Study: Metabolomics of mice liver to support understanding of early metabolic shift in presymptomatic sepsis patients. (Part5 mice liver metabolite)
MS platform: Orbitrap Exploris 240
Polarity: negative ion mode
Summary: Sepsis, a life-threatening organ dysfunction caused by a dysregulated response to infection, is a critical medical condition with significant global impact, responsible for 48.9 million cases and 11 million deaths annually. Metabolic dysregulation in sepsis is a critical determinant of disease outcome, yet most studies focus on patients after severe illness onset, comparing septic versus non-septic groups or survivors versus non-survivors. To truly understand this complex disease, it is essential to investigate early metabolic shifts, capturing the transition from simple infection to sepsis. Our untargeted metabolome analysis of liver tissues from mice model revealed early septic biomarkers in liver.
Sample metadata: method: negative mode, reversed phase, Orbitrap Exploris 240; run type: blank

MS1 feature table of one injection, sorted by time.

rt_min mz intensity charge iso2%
8.96 525.087 9.8e4 - -
8.96 593.074 6.1e4 - -
8.96 216.870 4.2e4 - -
8.96 394.817 4.2e4 - -
8.96 654.722 3.6e4 - -
8.96 187.889 3.4e4 - -
8.96 624.707 3.1e4 - -
8.96 654.805 2.9e4 - -
8.96 119.033 2.8e4 - -
8.96 105.017 2.7e4 - -
8.96 174.865 2.7e4 - -
8.96 480.793 2.6e4 - -
8.96 124.891 2.6e4 - -
8.96 335.881 2.5e4 - -
8.96 678.797 2.3e4 - -
8.97 661.062 6.4e4 - -
8.97 175.962 5.5e4 - -
8.97 611.717 3.8e4 - -
8.97 617.767 3.4e4 - -
8.97 464.164 3.1e4 - -
8.97 671.018 2.6e4 - -
8.97 324.846 2.4e4 - -
8.97 602.765 2.3e4 - -
8.98 396.146 1.0e5 - -
8.98 474.781 3.7e4 - -
8.98 187.873 3.1e4 - -
8.98 320.834 2.8e4 - -
8.98 184.890 2.5e4 - -
8.99 219.951 7.5e4 - -
8.99 199.887 5.0e4 - -
8.99 515.131 4.6e4 - -
8.99 185.875 3.9e4 - -
8.99 673.743 3.7e4 - -
8.99 290.890 3.4e4 - -
8.99 330.827 2.7e4 - -
8.99 319.890 2.7e4 - -
9.00 180.919 2.8e4 - -
9.00 468.816 2.7e4 - -
9.01 231.871 4.4e4 - -
9.01 325.907 4.4e4 - -
9.01 480.811 4.0e4 - -
9.01 355.850 3.6e4 - -
9.01 130.984 3.4e4 - -
9.01 344.864 3.0e4 - -
9.01 488.807 2.7e4 - -
9.01 553.876 2.6e4 - -
9.01 539.825 2.3e4 - -
9.02 190.934 7.0e4 - -
9.02 165.844 4.3e4 - -
9.02 257.920 4.1e4 - -
9.02 146.884 2.5e4 - -
9.02 280.869 2.3e4 - -
9.03 87.925 3.8e4 - -
9.03 292.883 3.4e4 - -
9.03 340.203 3.4e4 - -
9.03 541.824 3.3e4 - -
9.03 403.849 3.2e4 - -
9.03 256.921 3.2e4 - -
9.03 214.926 3.0e4 - -
9.03 136.906 2.5e4 - -
9.04 347.841 2.9e4 - -
9.04 417.848 2.6e4 - -
9.04 236.920 2.6e4 - -
9.06 400.069 7.7e4 - -
9.06 421.078 6.8e4 - -
9.06 410.098 5.5e4 - -
9.06 274.960 3.8e4 - -
9.06 451.808 3.6e4 - -
9.06 323.169 3.5e4 - -
9.06 248.922 3.3e4 - -
9.06 189.940 2.5e4 - -
9.07 421.188 7.1e4 - -
9.07 492.167 5.2e4 - -
9.07 489.174 4.8e4 - -
9.07 438.178 4.7e4 - -
9.07 407.879 4.4e4 - -
9.07 160.893 3.8e4 - -
9.07 515.823 3.5e4 - -
9.07 288.936 2.9e4 - -
9.07 482.811 2.4e4 - -
9.08 146.966 8.3e4 - -
9.08 550.126 7.5e4 - -
9.08 738.022 5.5e4 - -
9.08 444.166 4.8e4 - -
9.08 508.134 4.5e4 - -
9.08 480.140 4.5e4 - -
9.08 505.244 4.3e4 - -
9.08 301.917 3.3e4 - -
9.08 134.988 3.0e4 - -
9.08 483.792 2.8e4 - -
9.09 92.920 8.5e4 - -
9.09 383.221 6.4e4 - -
9.09 476.104 6.3e4 - -
9.09 510.083 6.0e4 - -
9.09 434.137 6.0e4 - -
9.09 508.086 5.9e4 - -
9.09 455.188 5.3e4 - -
9.09 104.929 4.9e4 - -
9.09 592.092 4.6e4 - -
9.09 463.151 4.1e4 - -
